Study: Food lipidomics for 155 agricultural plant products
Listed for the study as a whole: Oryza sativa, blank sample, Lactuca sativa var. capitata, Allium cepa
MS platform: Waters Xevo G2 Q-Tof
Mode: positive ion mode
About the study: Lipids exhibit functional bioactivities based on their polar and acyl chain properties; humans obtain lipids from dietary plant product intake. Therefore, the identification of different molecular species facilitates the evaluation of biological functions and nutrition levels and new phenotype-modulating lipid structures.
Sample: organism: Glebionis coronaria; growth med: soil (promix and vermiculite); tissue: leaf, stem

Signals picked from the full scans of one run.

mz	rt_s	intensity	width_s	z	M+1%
695.468	381	3.8e2	6	-	-
129.104	381	3.5e2	9	-	-
650.638	381	3.2e2	6	-	-
782.559	382	1.2e3	26	-	-
1460.964	382	1.1e3	5	-	-
748.604	382	1.0e3	5	-	-
781.025	382	8.7e2	6	-	-
737.477	382	8.3e2	7	-	-
850.574	382	5.9e2	11	-	-
524.514	382	3.8e2	7	-	-
873.478	382	2.9e2	14	-	-
780.037	383	1.4e3	12	1	32
581.464	383	7.2e2	5	-	-
715.484	383	6.8e2	19	-	-
535.425	384	1.2e3	9	-	-
832.243	384	9.2e2	7	-	-
724.673	384	6.8e2	8	1	71
556.441	384	6.4e2	8	-	-
834.236	384	5.5e2	5	-	-
887.560	384	3.7e2	10	-	-
1027.824	385	1.2e3	7	-	-
785.556	385	8.2e2	9	-	-
147.933	385	8.1e2	38	-	-
683.582	385	5.4e2	6	-	-
1461.958	385	5.0e2	20	-	-
842.671	387	7.2e2	7	-	-
461.372	387	3.9e2	9	-	-
1460.993	387	3.8e2	11	-	-
582.438	387	2.9e2	11	-	-
784.563	388	1.3e3	13	-	-
868.670	388	6.4e2	9	-	-
847.724	388	5.4e2	9	-	-
898.726	388	4.7e2	9	-	-
846.708	389	9.6e2	7	1	51
581.473	389	8.3e2	20	-	-
896.705	389	5.2e2	19	-	-
463.351	389	4.0e2	6	-	-
713.483	389	3.8e2	17	-	-
413.800	390	1.4e3	20	-	-
750.626	390	1.2e3	7	-	-
765.617	390	6.4e2	7	-	-
703.653	390	4.5e2	7	-	-
764.575	390	3.8e2	14	-	-
688.502	390	3.8e2	11	-	-
171.150	390	3.4e2	4	-	-
763.597	391	6.4e2	6	-	-
684.590	391	5.3e2	7	-	-
917.578	391	4.8e2	8	-	-
886.742	391	4.3e2	7	-	-
426.298	391	4.2e2	7	-	-
896.547	391	4.0e2	9	-	-
879.680	391	3.3e2	7	-	-
878.649	392	7.0e2	6	-	-
756.545	392	6.3e2	8	-	-
414.301	393	7.8e2	14	-	-
688.486	393	6.2e2	12	-	-
578.554	394	5.6e2	7	-	-
673.473	394	5.3e2	5	-	-
873.728	394	4.6e2	8	-	-
553.527	394	4.1e2	4	-	-
569.484	394	1.1e3	6	-	-
111.091	394	2.9e2	8	-	-
786.608	395	1.3e3	3	-	-
783.577	395	1.3e3	6	-	-
784.542	395	9.8e2	9	-	-
785.573	395	9.1e2	8	-	-
885.553	395	7.6e2	8	-	-
907.509	395	6.5e2	7	-	-
895.553	395	6.1e2	13	-	-
680.616	395	5.0e2	5	-	-
445.370	395	4.9e2	6	-	-
778.524	395	4.8e2	14	-	-
761.572	395	4.8e2	6	-	-
1034.809	395	4.4e2	6	-	-
808.541	395	4.3e2	6	-	-
874.575	397	6.4e2	9	-	-
827.609	397	3.6e2	5	-	-
1038.820	397	3.6e2	6	-	-
544.545	398	1.2e3	8	1	46
567.458	398	6.0e2	6	-	-
1460.943	398	5.5e2	9	-	-
593.571	398	5.0e2	10	-	-
788.599	398	3.6e2	15	-	-
824.673	398	3.4e2	7	-	-
673.602	398	3.0e2	7	-	-
610.576	399	9.6e2	5	-	-
566.448	399	9.2e2	5	-	-
874.602	399	8.0e2	7	-	-
169.134	399	5.1e2	15	-	-
397.386	399	5.0e2	5	-	-
537.505	399	4.5e2	4	-	-
786.598	399	3.7e2	5	-	-
241.206	399	3.6e2	7	-	-
1058.821	399	1.1e3	5	-	-
783.636	399	1.1e3	7	-	-
714.498	399	9.6e2	9	-	-
536.431	399	8.5e2	8	-	-
880.626	399	7.2e2	7	-	-
873.707	399	6.8e2	7	-	-
738.694	399	4.0e2	3	-	-
696.468	399	3.5e2	6	-	-
1039.781	399	3.2e2	3	-	-
429.373	400	9.1e2	11	-	-
582.484	400	6.8e2	2	-	-
865.669	400	5.4e2	4	-	-
568.434	400	4.5e2	3	-	-
778.543	400	4.2e2	8	-	-
709.701	400	3.9e2	4	-	-
909.522	400	3.2e2	4	-	-
862.720	400	5.9e2	5	-	-
1445.953	401	5.3e2	14	-	-
699.634	401	3.7e2	2	-	-
397.383	401	3.0e2	2	-	-
147.932	401	8.6e2	16	-	-
593.461	401	7.0e2	3	-	-
913.746	401	6.4e2	5	1	48
708.687	401	6.2e2	6	-	-
738.709	401	5.7e2	2	-	-
1059.819	401	5.6e2	2	-	-
930.630	401	5.0e2	5	-	-
784.558	401	4.8e2	3	-	-
776.687	401	4.5e2	4	-	-
1026.815	402	1.4e3	5	-	-
712.483	402	8.4e2	2	-	-
765.640	402	4.9e2	3	-	-
740.677	402	3.2e2	3	-	-
765.618	402	1.0e3	3	-	-
885.721	402	8.0e2	4	-	-
757.556	402	7.3e2	3	-	-
750.626	402	6.4e2	5	-	-
1058.865	402	6.3e2	2	-	-
715.531	402	5.8e2	2	-	-
1468.915	402	4.9e2	2	-	-
1059.835	402	4.2e2	6	-	-
414.291	402	4.2e2	3	-	-
907.516	402	6.8e2	4	-	-
913.723	402	4.5e2	5	-	-
1445.913	402	2.9e2	10	1	97
912.746	403	1.4e3	6	-	-
170.133	403	7.3e2	6	-	-
716.507	403	5.7e2	4	-	-
896.703	403	4.9e2	5	-	-
430.380	403	3.3e2	7	-	-
929.615	403	8.0e2	4	-	-
167.036	403	5.5e2	3	-	-
928.764	403	3.5e2	3	-	-
1447.950	403	3.2e2	3	-	-
907.537	404	7.6e2	2	-	-
784.574	404	7.0e2	2	-	-
894.561	404	5.8e2	3	-	-
593.470	404	5.5e2	6	-	-
874.602	404	5.2e2	2	-	-
886.725	404	5.0e2	6	-	-
783.556	404	4.9e2	4	-	-
908.673	404	4.8e2	2	-	-
661.607	404	3.9e2	5	-	-
601.431	404	3.0e2	2	-	-
872.712	404	1.2e3	10	-	-
852.617	404	1.1e3	3	-	-
188.957	404	1.0e3	4	-	-
760.584	404	8.5e2	5	-	-
190.959	404	7.3e2	3	-	-
662.606	404	3.8e2	6	-	-
716.522	404	3.8e2	4	-	-
1463.007	404	9.5e2	3	-	-
1468.934	404	5.8e2	1	-	-
721.653	404	5.4e2	2	-	-
767.638	404	3.8e2	5	-	-
623.591	404	3.3e2	4	-	-
391.284	405	1.2e3	11	-	-
894.531	405	8.1e2	2	-	-
765.591	405	6.1e2	2	-	-
561.525	405	3.2e2	2	-	-
715.518	405	5.7e2	3	-	-
591.609	405	4.4e2	3	-	-
649.651	405	1.1e3	3	-	-
631.638	405	7.5e2	3	-	-
948.784	405	6.2e2	2	-	-
900.733	405	6.2e2	2	-	-
171.151	405	4.6e2	3	-	-
1467.925	405	4.0e2	5	-	-
778.528	405	3.7e2	8	-	-
643.596	405	3.5e2	2	-	-
808.554	405	3.4e2	3	-	-
593.480	405	5.6e2	3	-	-
852.627	406	5.9e2	2	-	-
913.759	406	5.4e2	2	-	-
692.513	406	4.9e2	2	-	-
652.522	406	3.4e2	3	-	-
786.580	406	3.0e2	3	-	-
1027.832	406	2.9e2	3	-	-
884.706	406	1.1e3	5	1	68
1447.978	406	4.3e2	3	-	-
544.552	406	4.1e2	4	-	-
759.538	406	3.7e2	4	-	-
908.014	406	3.6e2	3	2	173
118.088	407	3.6e2	11	-	-
430.370	407	3.4e2	3	-	-
536.434	407	1.4e3	7	1	43
708.644	407	8.7e2	5	1	33
